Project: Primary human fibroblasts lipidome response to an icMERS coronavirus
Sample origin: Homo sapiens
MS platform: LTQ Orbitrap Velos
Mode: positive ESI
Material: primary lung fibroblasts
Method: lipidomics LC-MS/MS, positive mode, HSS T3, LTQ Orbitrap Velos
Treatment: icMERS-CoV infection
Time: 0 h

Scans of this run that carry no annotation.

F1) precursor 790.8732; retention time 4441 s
MAIN PEAKS, >25%: 183.9650 772.8642 773.8875. OTHER PEAKS, <25%: 300.3323 534.6493 535.7173 605.6775 649.7401 730.5582.

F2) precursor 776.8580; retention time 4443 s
MAIN PEAKS, >25%: 184.0733 776.8606. OTHER PEAKS, <25%: 185.0768 186.0770 216.2352 268.3000 272.2950 282.3151 296.3312 300.3261 356.3873 385.2765 409.3101 758.8497.

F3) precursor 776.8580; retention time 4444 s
MAIN PEAKS, >25%: 759.9084. OTHER PEAKS, <25%: 272.3176 392.4720 409.3473 758.8200.

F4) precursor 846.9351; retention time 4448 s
MAIN PEAKS, >25%: 846.9364. OTHER PEAKS, <25%: 534.5981 535.6011 562.6293 576.6458 590.6604 591.6641 592.6669 594.6558 828.9280 829.9307 830.9358.

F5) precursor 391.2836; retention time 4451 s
MAIN PEAKS, >25%: 113.0649 148.9662 279.1589. OTHER PEAKS, <25%: 71.0598 166.9614 261.0488 373.4136.

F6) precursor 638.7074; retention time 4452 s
MAIN PEAKS, >25%: 619.9247 638.7018. OTHER PEAKS, <25%: 620.9243.

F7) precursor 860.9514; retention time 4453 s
MAIN PEAKS, >25%: 843.4622 844.0799. OTHER PEAKS, <25%: 842.3175.

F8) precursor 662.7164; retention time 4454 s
MAIN PEAKS, >25%: 607.4438 644.8160 645.7657. OTHER PEAKS, <25%: 340.4104 350.4120 551.3844 632.9324 633.9623.

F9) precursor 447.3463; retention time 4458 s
MAIN PEAKS, >25%: 141.0396 289.0932 307.1830. OTHER PEAKS, <25%: 85.0746 99.0531 148.9286 429.4020 431.0726.

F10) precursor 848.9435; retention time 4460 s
MAIN PEAKS, >25%: 848.9421. OTHER PEAKS, <25%: 296.3317 534.5974 535.6006 536.6046 563.6318 577.6478 590.6599 591.6633 592.6670 595.6571 829.9300 830.9343.

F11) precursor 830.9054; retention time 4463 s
MAIN PEAKS, >25%: 184.0782 812.9427 813.9465. OTHER PEAKS, <25%: 463.4688 689.8350 796.0311.

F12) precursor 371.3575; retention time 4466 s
MAIN PEAKS, >25%: 371.3580. OTHER PEAKS, <25%: 109.1009 110.1046 136.1203 147.1176 148.1198 149.1310 150.1353 161.1324 162.1365 176.1502 188.1499 216.1817 244.2157 245.2178 258.2296 260.2452 261.2495 261.7221 288.2773 352.3940 353.3970.

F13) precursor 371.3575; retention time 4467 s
MAIN PEAKS, >25%: 135.0540 147.0583 148.0703 149.0892 162.1443 176.1112 190.1477 204.1735 205.1947 206.2464 217.2279 230.1934 234.2070 235.2593 243.2123 244.2410 245.2415 258.2449 259.2335 275.2882 288.3402 353.3774.

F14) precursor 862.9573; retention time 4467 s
MAIN PEAKS, >25%: 184.0733 495.2379 843.9533. OTHER PEAKS, <25%: 97.1006 111.1324 183.1081 188.0638 288.7023 336.0541 375.7216 433.1967 637.4763.

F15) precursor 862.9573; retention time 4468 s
MAIN PEAKS, >25%: 845.0454 846.0370. OTHER PEAKS, <25%: 356.4025 495.4500 563.0427 563.7792 591.6783 804.7253 844.0047.

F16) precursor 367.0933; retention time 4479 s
MAIN PEAKS, >25%: 93.0394 95.0850 135.0064 141.9635 161.1325 311.8484 316.3691 349.2188.

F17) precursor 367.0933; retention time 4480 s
MAIN PEAKS, >25%: 309.0455 340.1316. OTHER PEAKS, <25%: 307.3023 331.3442 348.4329 349.3652.

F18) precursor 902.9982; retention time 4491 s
MAIN PEAKS, >25%: 885.9592. OTHER PEAKS, <25%: 603.5769 884.5245.

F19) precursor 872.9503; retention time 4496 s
MAIN PEAKS, >25%: 636.8478 855.0378 856.0526. OTHER PEAKS, <25%: 184.1236 446.3721 549.7947 573.4966 575.7748 588.6899 590.7958 604.8352 731.9335 774.9692 812.4664 813.5910 814.9525 827.0212 838.0852 840.8961 842.1326 843.1418.

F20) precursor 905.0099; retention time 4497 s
MAIN PEAKS, >25%: 887.3876 888.0679. OTHER PEAKS, <25%: 549.7096 577.7108 604.7291 605.7632 845.0330 886.4697.

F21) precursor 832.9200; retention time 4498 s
MAIN PEAKS, >25%: 184.0732. OTHER PEAKS, <25%: 136.1318 146.0046 268.3016 272.2937 294.1845 300.3258 301.9503 306.2253 310.1740 324.6541 333.0193 356.3886 493.1994 508.7711 513.5976 658.1851 716.7764 814.9186.

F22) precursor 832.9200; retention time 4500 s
MAIN PEAKS, >25%: 815.0349 816.0063. OTHER PEAKS, <25%: 183.8948 268.2550 281.0303 355.1266 561.7336 573.6564 576.6710 605.8479 624.5440 636.8944 649.7089 691.7500 744.9899 771.6613 773.7492 774.9378 786.9396 798.0742 800.8811.

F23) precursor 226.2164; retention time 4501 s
MAIN PEAKS, >25%: 166.1574 208.2160 209.1724. OTHER PEAKS, <25%: 141.1334 154.1233 155.1362 169.1960 184.0292 185.1167 185.9409 192.1596 198.2098.

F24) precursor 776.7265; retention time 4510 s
MAIN PEAKS, >25%: 184.0733. OTHER PEAKS, <25%: 185.0766 300.3254 385.2712 652.5975 776.7365.

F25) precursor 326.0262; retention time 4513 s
MAIN PEAKS, >25%: 266.0630 267.1123 308.2693. OTHER PEAKS, <25%: 132.0539 140.0314 182.1248 183.1977 223.0239 251.1269 264.2511 268.1453 269.2062 282.1890 284.2951 290.3318 303.3061 309.3320.

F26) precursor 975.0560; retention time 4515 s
MAIN PEAKS, >25%: 958.1778. OTHER PEAKS, <25%: 453.9668 912.2405 915.1741 957.0664.

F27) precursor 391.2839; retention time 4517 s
MAIN PEAKS, >25%: 113.0733 148.9600 279.1497. OTHER PEAKS, <25%: 71.0414 166.9666 261.1309 278.3498 373.3226.

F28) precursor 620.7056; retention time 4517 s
MAIN PEAKS, >25%: 620.7062. OTHER PEAKS, <25%: 619.6945 620.4410 620.4811 620.5310 620.8871 620.9269 620.9746 621.0186.

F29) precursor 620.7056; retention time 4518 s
MAIN PEAKS, >25%: 620.9459. OTHER PEAKS, <25%: 620.0228.

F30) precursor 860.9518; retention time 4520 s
MAIN PEAKS, >25%: 844.0740. OTHER PEAKS, <25%: 719.9153 843.0848.

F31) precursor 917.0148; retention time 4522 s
MAIN PEAKS, >25%: 898.9062 900.0252. OTHER PEAKS, <25%: 608.9072 857.0628 857.8506 858.7079 882.0132 900.8498.

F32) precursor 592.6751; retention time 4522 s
MAIN PEAKS, >25%: 592.6739. OTHER PEAKS, <25%: 353.3964.

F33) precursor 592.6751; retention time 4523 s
MAIN PEAKS, >25%: 574.6030 575.5663.

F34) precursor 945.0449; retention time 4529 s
MAIN PEAKS, >25%: 928.0601. OTHER PEAKS, <25%: 370.4225 636.8621 927.0034.

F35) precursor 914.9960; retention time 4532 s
MAIN PEAKS, >25%: 896.9364 898.0236. OTHER PEAKS, <25%: 830.7757 855.6906 879.0775 880.0577 905.4711.

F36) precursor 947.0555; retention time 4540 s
MAIN PEAKS, >25%: 930.0469. OTHER PEAKS, <25%: 577.5945 591.7958 592.9990 646.9143 648.8646 887.1690 927.6031 928.9154.

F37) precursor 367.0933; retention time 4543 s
MAIN PEAKS, >25%: 123.1158 138.1752 141.9951 154.1374 196.9921 210.0681 211.0937 229.9219 273.7471 293.9888 333.2870 349.2137 362.9262.

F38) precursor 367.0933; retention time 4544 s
MAIN PEAKS, >25%: 309.0375 340.1265 349.3453. OTHER PEAKS, <25%: 307.1872 311.2063.

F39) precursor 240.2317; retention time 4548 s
MAIN PEAKS, >25%: 100.1191 180.1252 181.0641 181.9960 198.1346 222.1628 223.1664. OTHER PEAKS, <25%: 121.1613 123.1077 128.1329 135.1452 136.0916 143.1398 152.1998 153.0571 155.0291 168.1476 169.1952 183.1225 194.1386 195.2422 206.1665.

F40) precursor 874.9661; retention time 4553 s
MAIN PEAKS, >25%: 184.0732 874.9688. OTHER PEAKS, <25%: 147.8910 160.1256 257.8786 317.1536 562.6285 590.6535 613.0169 618.6971 651.4032 755.5364 846.9700 856.9618.

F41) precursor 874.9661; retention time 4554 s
MAIN PEAKS, >25%: 856.8895 858.0430. OTHER PEAKS, <25%: 184.0013 356.3995 464.5425 562.6916 563.7264 575.6703 577.6825 590.7458 591.8082 603.6995 618.8101 638.8627 814.6149 815.7365 816.7260.

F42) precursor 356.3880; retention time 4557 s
MAIN PEAKS, >25%: 338.3722 339.3352. OTHER PEAKS, <25%: 268.1200 283.2075 296.0932 298.1206.

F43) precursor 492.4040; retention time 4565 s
MAIN PEAKS, >25%: 447.5027 474.4560 475.5045. OTHER PEAKS, <25%: 116.0246 325.2386 334.2315 361.2621 422.4302 429.4856 432.3897 433.3185 436.3538 446.7927 450.2998 456.4620 457.5458 464.5493 483.3623.

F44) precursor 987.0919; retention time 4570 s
MAIN PEAKS, >25%: 969.2285 970.1673. OTHER PEAKS, <25%: 363.2646 375.8109 463.1681 478.8599 504.6099 553.3286 590.7867 629.8905 678.8034 687.6642 704.0052 757.7589 800.0071 816.7299 822.0116 865.1090 902.9622 913.0598 929.0476 970.8043.

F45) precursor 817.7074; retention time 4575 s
MAIN PEAKS, >25%: 184.0026 799.8546. OTHER PEAKS, <25%: 185.0259 186.0909.

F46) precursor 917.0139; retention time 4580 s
MAIN PEAKS, >25%: 898.9592 900.0506. OTHER PEAKS, <25%: 608.8369 840.5739 857.7501 858.7976 864.0344 881.9877.

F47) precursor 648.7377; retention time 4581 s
MAIN PEAKS, >25%: 647.7255 648.7363. OTHER PEAKS, <25%: 648.3704 648.4240 648.4695 648.5251 648.5639 648.9669.

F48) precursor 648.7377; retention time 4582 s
MAIN PEAKS, >25%: 648.0483 648.9128.

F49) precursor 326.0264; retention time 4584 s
MAIN PEAKS, >25%: 265.9549 266.9890 308.2999. OTHER PEAKS, <25%: 207.2187 238.1833 251.2548 268.1779 280.3378 290.2579 309.2458.

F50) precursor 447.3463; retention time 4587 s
MAIN PEAKS, >25%: 141.0716 289.1491 307.2398. OTHER PEAKS, <25%: 85.0684 99.0634 148.9662.

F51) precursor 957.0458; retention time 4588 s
MAIN PEAKS, >25%: 922.1430 938.9152 940.0903. OTHER PEAKS, <25%: 648.1947 648.8502 693.6179 809.6008 837.9130 872.7927 898.2362 921.1091 925.2544 928.2421.

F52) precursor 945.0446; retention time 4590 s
MAIN PEAKS, >25%: 928.0176. OTHER PEAKS, <25%: 926.7333.

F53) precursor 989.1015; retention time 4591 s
MAIN PEAKS, >25%: 971.1534 972.1519 989.1155. OTHER PEAKS, <25%: 520.5499 626.8282 689.7146 760.7162 813.2479 818.9723 840.9624 847.9307 899.8703 903.2206 904.0261 906.1462 914.9666 929.0997 930.6968 933.3035 953.2892 954.6702 957.6268.

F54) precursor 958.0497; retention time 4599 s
MAIN PEAKS, >25%: 941.1837 942.2352. OTHER PEAKS, <25%: 646.8936 647.9390 923.1601 924.1761.

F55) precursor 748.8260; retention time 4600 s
MAIN PEAKS, >25%: 184.0732 300.3258. OTHER PEAKS, <25%: 338.3778 748.8287.

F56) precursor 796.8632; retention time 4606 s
MAIN PEAKS, >25%: 665.7355 796.8616. OTHER PEAKS, <25%: 132.1382 184.0733 664.7324.

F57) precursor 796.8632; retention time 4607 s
MAIN PEAKS, >25%: 665.9081. OTHER PEAKS, <25%: 184.0373 523.6091 664.8879 737.7810.

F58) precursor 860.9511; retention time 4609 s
MAIN PEAKS, >25%: 300.3259 860.9506. OTHER PEAKS, <25%: 282.3155 296.3310 328.3571 338.3775 352.3935 356.3885 842.9401.

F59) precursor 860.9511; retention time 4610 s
MAIN PEAKS, >25%: 300.3206 356.4141 843.0847 844.0518. OTHER PEAKS, <25%: 282.3251 328.3580 357.3642.

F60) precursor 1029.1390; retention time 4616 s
MAIN PEAKS, >25%: 968.9059 1011.3437 1012.1949. OTHER PEAKS, <25%: 425.0961 436.3881 452.0058 469.3115 549.9347 561.7657 631.5854 741.7703 744.4377 758.7408 770.3370 884.8358 886.5934 943.6016 944.9160 953.3823 999.0642 1001.1122 1010.5825.

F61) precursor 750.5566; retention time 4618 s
MAIN PEAKS, >25%: 184.0732 185.0767 338.3765 339.3813. OTHER PEAKS, <25%: 186.0767 626.5825 737.7521 748.2477.

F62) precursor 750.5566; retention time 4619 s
MAIN PEAKS, >25%: 183.9984 300.3148 301.2753 338.3488 364.2747 390.3697 626.7151 690.6164 732.6025 733.7497. OTHER PEAKS, <25%: 185.0195 186.0660 340.7654 387.1895 389.2175 512.5997 577.7014 619.6555 661.7958 663.5464 674.5323 714.5032.

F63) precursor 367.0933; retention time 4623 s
MAIN PEAKS, >25%: 101.8693 110.8760 121.1003 123.1165 156.1910 181.0252 235.7961 318.0735 344.7094 349.3092.
